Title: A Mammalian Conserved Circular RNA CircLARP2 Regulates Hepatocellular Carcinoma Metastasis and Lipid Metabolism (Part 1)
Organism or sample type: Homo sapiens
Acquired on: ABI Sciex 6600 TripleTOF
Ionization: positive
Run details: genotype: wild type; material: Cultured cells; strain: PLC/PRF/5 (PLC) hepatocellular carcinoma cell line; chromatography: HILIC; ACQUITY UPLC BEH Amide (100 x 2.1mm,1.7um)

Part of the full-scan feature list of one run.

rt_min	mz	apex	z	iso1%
10.37	740.5447	2.6e7	1	37
10.37	723.5172	1.7e7	-	-
10.37	390.2755	8.7e6	-	-
10.37	613.5173	7.8e6	1	51
10.37	1586.1466	4.5e6	-	-
10.37	1569.1599	4.2e6	-	-
10.37	1480.0639	4.2e6	-	-
10.37	840.5740	3.6e6	-	-
10.38	1458.0862	1.8e7	1	96
10.38	1500.0736	1.3e7	1	87
10.38	627.5327	9.8e6	-	-
10.38	832.6201	9.6e6	-	-
10.38	559.5069	6.3e6	-	-
10.38	510.2965	6.1e6	-	-
10.38	1452.1339	5.5e6	1	102
10.38	1527.1521	3.3e6	-	-
10.39	387.2882	1.2e7	1	29
10.39	772.5207	6.5e6	1	61
10.39	1482.1487	2.7e6	-	-
10.41	1484.1020	2.7e7	1	95
10.41	1478.1493	1.7e7	1	102
10.41	1570.1740	1.1e7	1	103
10.41	1438.1197	9.5e6	1	119
10.41	1544.1583	8.8e6	1	77
10.41	882.6049	5.5e6	1	55
10.41	1518.1351	4.9e6	-	-
10.41	1477.1377	4.0e6	-	-
10.41	1434.0857	3.7e6	1	93
10.41	861.6633	2.7e6	-	-
10.42	589.5174	2.5e7	1	43
10.42	756.5487	1.7e7	1	32
10.42	1465.1615	1.5e7	1	73
10.42	1504.1645	1.5e7	1	85
10.42	1502.1494	1.1e7	1	73
10.42	1464.1299	1.0e7	-	-
10.42	1596.1922	7.0e6	1	117
10.42	865.5777	5.9e6	-	-
10.42	548.5388	4.9e6	-	-
10.42	757.5890	4.0e6	-	-
10.42	833.6233	3.8e6	-	-
10.43	780.5516	9.7e6	1	47
10.43	757.6212	5.8e6	-	-
10.43	872.6452	4.4e6	-	-
10.43	635.5374	4.1e6	-	-
10.43	632.5682	3.9e6	-	-
10.44	890.6546	4.6e6	-	-
10.45	1510.1186	2.0e7	1	111
10.45	1528.1658	1.5e7	1	84
10.46	1491.1864	2.3e7	1	88
10.46	1490.1440	1.1e7	-	-
10.46	643.5637	7.8e6	1	61
10.46	1558.1763	5.5e6	-	-
10.46	1536.1359	5.2e6	1	132
10.49	217.9440	3.5e6	-	-
10.55	1466.1501	6.2e6	-	-
10.57	765.5986	6.6e6	-	-
10.59	1554.1365	1.2e7	1	53
10.59	496.3382	4.1e6	-	-
10.60	1552.1286	2.6e7	-	-
10.60	700.5258	2.2e7	1	41
10.60	1570.1752	1.0e7	1	84
10.61	763.5489	8.0e6	-	-
10.61	217.9388	5.3e6	-	-
10.63	846.6350	5.4e6	-	-
10.63	1553.1324	2.6e7	-	-
10.63	1550.1921	1.6e7	-	-
10.63	522.3544	3.7e6	-	-
10.63	1531.1857	3.3e6	-	-
10.64	1596.1885	1.2e7	1	115
10.64	1623.2110	8.3e6	1	66
10.65	795.5624	1.0e7	-	-
10.65	772.6125	8.9e6	-	-
10.65	757.6223	7.4e6	-	-
10.65	1558.1907	5.8e6	-	-
10.65	1584.0995	5.4e6	1	106
10.65	783.6358	3.9e6	-	-
10.65	1494.1691	3.8e6	-	-
10.66	742.5365	1.7e7	1	47
10.66	818.5675	1.5e7	1	47
10.67	1622.2063	7.7e6	-	-
10.67	503.5004	6.7e6	-	-
10.67	712.5256	5.9e6	-	-
10.67	601.5176	5.5e6	-	-
10.67	1557.1955	5.1e6	-	-
10.68	1518.1818	2.2e7	1	84
10.68	1492.1645	7.5e6	1	77
10.68	1486.1150	5.7e6	-	-
10.68	730.5377	4.9e6	-	-
10.70	282.2783	9.5e6	-	-
10.70	217.9404	4.1e6	-	-
10.71	862.6296	2.0e7	1	52
10.71	809.5850	1.7e7	-	-
10.71	1563.1525	6.1e6	-	-
10.72	502.4971	2.2e7	-	-
10.72	635.5384	4.5e6	-	-
10.74	1538.1420	5.9e6	-	-
10.74	736.5730	4.4e6	-	-
10.74	674.5097	3.4e6	-	-
10.74	597.5224	3.3e6	-	-
10.75	784.5804	5.9e6	1	63
10.75	560.5005	4.9e6	-	-
10.75	771.5687	3.5e6	-	-
10.75	643.5643	3.1e6	-	-
10.75	704.5546	2.7e6	-	-
10.76	772.5785	1.5e7	1	50
10.76	609.5222	9.4e6	-	-
10.76	742.5724	8.4e6	1	46
10.76	806.6048	6.1e6	-	-
10.76	731.5412	3.8e6	-	-
10.76	1505.1623	2.6e6	-	-
10.77	888.6457	1.8e7	-	-
10.77	808.6201	1.5e7	1	39
10.77	764.5572	1.3e7	1	50
10.77	1578.1791	1.2e7	1	114
10.77	840.5851	7.5e6	1	52
10.77	1537.1378	7.3e6	-	-
10.77	494.5646	6.7e6	-	-
10.77	364.2600	6.0e6	-	-
10.77	589.5179	2.1e6	-	-
10.78	1534.1773	2.2e7	1	100
10.78	1604.1973	2.1e7	1	92
10.78	692.5209	2.0e7	1	45
10.78	627.5333	1.3e7	-	-
10.78	1508.1623	1.1e7	1	88
10.78	1544.1949	6.7e6	1	78
10.78	1566.1768	4.6e6	1	121
10.78	1637.2086	3.3e6	-	-
10.78	1588.1960	2.7e6	-	-
10.78	1569.1785	2.6e6	-	-
10.79	551.5023	1.1e7	1	44
10.79	1511.1237	4.9e6	-	-
10.79	1630.2123	4.0e6	1	104
10.79	387.2883	3.3e6	-	-
10.79	1593.2004	3.3e6	-	-
10.80	844.6198	1.9e7	1	55
10.80	1598.2077	1.4e7	1	93
10.80	889.6495	9.9e6	1	34
10.80	802.5723	9.4e6	1	75
10.80	1554.1809	8.5e6	1	108
10.80	759.5708	5.4e6	-	-
10.80	610.5260	3.9e6	-	-
10.80	1528.1614	3.7e6	-	-
10.80	662.5107	3.6e6	-	-
10.80	780.5515	3.1e6	-	-
10.80	851.6323	2.6e6	-	-
10.82	908.6200	1.1e7	1	73
10.82	891.5931	8.7e6	1	51
10.82	834.5969	8.4e6	1	42
10.82	816.5734	7.4e6	1	59
10.82	913.5748	3.1e6	-	-
10.82	615.5343	1.8e6	-	-
10.83	1560.1929	1.5e7	1	95
10.83	1536.1828	1.1e7	-	-
10.83	1556.1913	9.7e6	-	-
10.83	1582.2048	6.9e6	1	56
10.83	1542.1769	3.9e6	1	101
10.83	1592.1963	3.4e6	-	-
10.84	756.5520	6.3e6	-	-
10.84	745.6211	5.1e6	-	-
10.84	706.5377	2.7e6	-	-
10.84	717.5602	2.6e6	-	-
10.85	1444.0719	5.9e6	1	69
10.85	585.5225	5.4e6	-	-
10.85	1586.2039	4.7e6	1	85
10.85	564.5336	4.0e6	-	-
10.85	1513.1368	4.0e6	-	-
10.87	1478.1130	1.7e7	1	81
10.87	546.5233	1.2e7	1	42
10.87	1466.1061	4.5e6	-	-
10.89	1504.1293	2.6e7	1	84
10.89	732.5518	2.1e7	-	-
10.89	710.5913	2.0e7	1	43
10.89	740.5178	1.5e7	1	48
10.89	848.6134	1.1e7	1	76
10.89	728.6017	9.6e6	1	54
10.89	548.5385	8.2e6	-	-
10.89	1406.0554	6.9e6	1	61
10.89	313.2728	4.7e6	-	-
10.89	757.5560	3.3e6	-	-
10.89	819.6509	3.0e6	-	-
10.89	495.2648	1.3e7	1	23
10.89	834.6360	2.5e6	-	-
10.91	723.5092	2.4e7	1	53
10.91	798.5945	2.3e7	1	46
10.91	551.3273	2.1e7	1	34
10.91	1492.1310	1.8e7	1	95
10.91	824.6121	1.2e7	-	-
10.91	308.2940	1.0e7	1	28
10.91	1380.9793	5.5e6	1	126
10.91	703.5728	4.6e6	-	-
10.91	547.5067	4.4e6	-	-
10.91	1539.1481	4.3e6	-	-
10.91	778.6109	4.2e6	-	-
10.91	439.2023	3.7e6	-	-
10.91	1470.0848	3.2e6	-	-
10.91	1509.0818	2.6e6	1	128
10.91	759.6387	2.5e6	-	-
10.92	1531.1505	1.2e7	1	50
10.92	1342.9252	8.6e6	1	88
10.92	716.5556	5.8e6	-	-
10.92	339.2888	4.9e6	-	-
10.92	1456.0725	4.7e6	1	93
10.92	1528.1256	3.2e6	-	-
10.94	832.6191	3.7e6	-	-
10.94	707.4899	3.0e6	-	-
10.95	1554.1463	6.9e6	1	105
10.95	1542.1439	6.8e6	1	112
10.95	825.6168	6.0e6	-	-
10.95	1483.0889	3.3e6	-	-
10.95	1433.0757	2.3e6	-	-
10.96	1536.0954	2.0e7	1	93
10.96	1530.1482	1.2e7	-	-
10.96	838.5187	1.0e7	1	65
10.96	1518.1459	7.3e6	1	97
10.96	1562.1087	6.2e6	1	92
10.96	1565.1690	4.4e6	-	-
10.96	864.6362	3.9e6	-	-
10.96	1529.1288	3.9e6	-	-
10.97	1505.1662	1.5e7	-	-
10.97	657.5810	7.5e6	1	47
10.97	341.3045	5.2e6	-	-
10.97	604.5664	2.3e6	-	-
10.98	653.5486	2.7e7	1	53
10.98	862.6295	2.3e7	-	-
10.98	714.5406	1.0e7	1	54
10.98	850.6287	6.0e6	1	64
10.98	806.6042	4.7e6	1	71
10.98	806.5656	3.8e6	-	-
10.99	766.5333	1.1e7	1	52
10.99	478.3281	4.0e6	-	-
11.00	1478.1491	1.2e7	1	78
11.00	1506.1750	7.0e6	-	-
11.00	1488.8828	3.5e6	-	-
11.00	1496.0975	3.4e6	-	-
11.01	1466.9068	2.0e7	1	91
11.01	863.6326	1.2e7	-	-
11.01	740.5522	8.3e6	1	45
11.01	655.5561	3.8e6	-	-
11.01	1483.9318	3.7e6	-	-
11.01	785.6221	3.4e6	-	-
11.03	836.6144	2.7e7	1	49
11.03	1504.1645	1.6e7	-	-
11.03	1530.1806	1.5e7	1	106
11.03	1466.1522	5.4e6	-	-
11.03	804.5858	4.6e6	-	-
11.04	1493.1696	1.3e7	-	-
11.04	798.6282	1.1e7	-	-
11.04	829.6757	9.1e6	1	67
11.07	1556.1964	1.7e7	1	104
11.08	1538.1862	1.7e7	1	87
11.08	1440.8881	7.4e6	1	94
11.10	1263.8267	6.7e6	1	64
11.10	1582.2075	5.1e6	1	77
11.10	217.9352	3.6e6	-	-
11.10	282.2784	3.5e6	-	-
11.11	537.5345	8.6e6	1	47
11.11	504.3435	7.5e6	-	-
11.11	645.5807	5.9e6	-	-
11.11	1586.2061	4.7e6	-	-
11.11	706.5365	4.2e6	-	-
11.12	1544.2009	2.3e7	1	111
11.12	1548.1905	9.5e6	1	86
11.12	522.5234	7.4e6	1	45
11.12	1594.2145	4.1e6	1	84
11.12	803.6617	3.6e6	-	-
11.12	630.6156	3.4e6	-	-
11.13	540.5338	2.2e7	1	42
11.13	840.6353	7.1e6	-	-
11.13	832.6208	6.7e6	-	-
11.13	1574.2068	4.8e6	1	122
11.13	508.2811	4.5e6	-	-
11.13	1592.2214	3.5e6	-	-
11.15	848.6497	2.4e7	1	55
11.15	1540.1994	1.4e7	1	87
11.15	385.2727	9.9e6	1	41
11.15	1564.1961	6.5e6	1	110
11.16	392.2912	9.8e6	-	-
11.16	1550.1500	6.4e6	1	123
11.16	1577.1672	3.0e6	-	-
11.17	635.5386	2.7e7	1	53
11.17	1546.2149	1.6e7	-	-
11.17	797.6539	1.4e7	1	70
11.17	1522.1512	1.4e7	1	100
11.17	1440.1694	9.8e6	1	83
11.17	1553.1096	8.8e6	1	59
11.17	742.5691	8.4e6	-	-
11.17	802.5737	8.0e6	1	53
11.17	1497.1390	6.6e6	1	75
11.17	1570.2081	6.5e6	1	80
11.17	798.5377	5.6e6	-	-
11.17	294.3147	4.0e6	-	-
11.18	824.6097	5.1e6	-	-
11.18	724.6011	4.5e6	-	-
11.20	806.5664	4.7e6	-	-
11.21	1547.2223	1.3e7	1	75
11.21	585.5226	5.8e6	1	47
11.21	804.5740	3.7e6	-	-
11.22	594.5799	6.2e6	-	-
11.23	756.5535	8.3e6	1	59
11.25	1472.1378	5.1e6	1	112
11.25	1500.1602	3.4e6	-	-
11.25	731.5766	2.8e6	-	-
11.26	1507.1851	8.1e6	1	43
11.28	595.5843	2.7e6	-	-
11.30	1524.1643	9.3e6	1	123
11.30	264.2680	3.6e6	-	-
11.32	1542.2160	1.4e7	1	98
11.32	534.5237	1.0e7	1	46
11.32	637.5551	8.7e6	-	-
11.32	756.5872	6.5e6	1	52
11.32	1106.7543	5.7e6	1	76
11.32	784.5589	4.6e6	-	-
11.32	776.6358	4.1e6	-	-
11.32	516.5131	3.5e6	-	-
11.32	415.3194	3.4e6	-	-
11.32	602.5848	3.0e6	-	-
11.32	715.5433	3.0e6	-	-
11.32	658.5407	2.8e6	-	-
11.32	679.5630	2.0e6	-	-
11.33	1568.2321	8.4e6	1	99
11.33	1478.1822	6.4e6	1	65
11.33	1550.1813	3.7e6	-	-
11.33	552.5341	3.2e6	-	-
11.34	820.5821	7.7e6	1	48
11.34	1533.1978	5.6e6	1	42
11.34	1504.1930	4.4e6	1	76
11.34	684.5544	4.0e6	-	-
11.34	1573.2294	3.0e6	-	-
11.35	804.5891	1.8e7	1	49
11.35	1080.7392	4.6e6	1	74
11.35	709.5134	3.0e6	-	-
11.35	844.6184	2.7e6	-	-
11.35	1528.1794	2.4e6	-	-
11.36	832.6200	1.2e7	1	47
11.36	540.5339	1.1e7	-	-
11.36	849.6536	7.8e6	-	-
11.36	792.5856	7.7e6	1	57
11.36	785.6229	5.8e6	-	-
11.36	706.5373	4.8e6	-	-
11.36	819.6050	4.2e6	-	-
11.36	764.5574	4.2e6	-	-
11.36	633.5802	3.8e6	1	55
11.36	301.8350	3.2e6	-	-
11.36	664.4560	3.0e6	-	-
11.36	708.5081	2.6e6	-	-
11.36	703.5748	2.5e6	-	-
11.36	1594.2437	2.4e6	-	-
11.36	766.5330	2.3e6	-	-
11.36	576.5694	2.2e6	-	-
11.38	698.5075	2.8e6	-	-
11.38	733.6298	2.4e6	-	-
11.39	653.5481	1.2e7	1	43
11.39	1422.1190	2.3e6	-	-
11.39	836.6107	1.9e6	-	-
11.40	1448.1411	1.3e7	1	81
11.40	535.5075	7.0e6	1	50
11.40	1474.1580	6.9e6	1	99
11.40	810.6339	6.2e6	1	48
11.40	541.5373	4.2e6	-	-
11.40	829.6770	2.0e6	-	-
11.40	1503.1548	1.8e6	-	-
11.41	1446.1059	3.2e6	1	88
11.41	1584.2221	2.1e6	-	-
11.41	754.5314	2.1e6	-	-
11.42	782.6038	2.4e7	1	47
11.42	313.2728	1.2e7	-	-
11.42	1132.7692	1.0e7	1	63
11.42	1378.0613	7.0e6	1	57
11.42	1154.7518	6.5e6	1	71
11.42	740.5563	5.7e6	-	-
11.42	628.6008	5.4e6	1	48
11.42	792.5504	3.6e6	-	-
11.42	1496.1078	3.2e6	1	99
11.42	847.6862	3.0e6	-	-
11.42	606.5525	2.9e6	-	-
11.42	282.2785	2.7e6	-	-
11.42	1470.1121	2.7e6	-	-
11.42	834.5956	2.6e6	1	79
11.42	717.5599	2.4e6	-	-
11.42	655.5593	1.8e6	-	-
11.43	1114.7586	3.3e6	1	82
11.43	740.4929	3.3e6	-	-
11.45	1559.2152	2.7e6	-	-
11.46	1472.1050	8.6e6	1	95
11.46	1426.0573	4.9e6	1	77
11.46	716.5571	4.5e6	-	-
11.46	1463.1255	2.8e6	-	-
11.46	1134.7758	2.6e6	-	-
11.46	1523.1329	2.4e6	-	-
11.46	464.3125	1.8e6	-	-
11.46	681.4805	1.7e6	-	-
11.47	1434.0875	1.9e7	1	103
11.47	808.6197	9.8e6	1	50
11.47	620.4863	5.7e6	1	58
11.47	1514.1494	5.1e6	1	101
11.47	391.2793	4.7e6	-	-
11.47	279.2676	4.1e6	-	-
11.47	436.2814	3.9e6	-	-
11.47	438.2970	3.7e6	-	-
11.47	808.5810	3.0e6	-	-
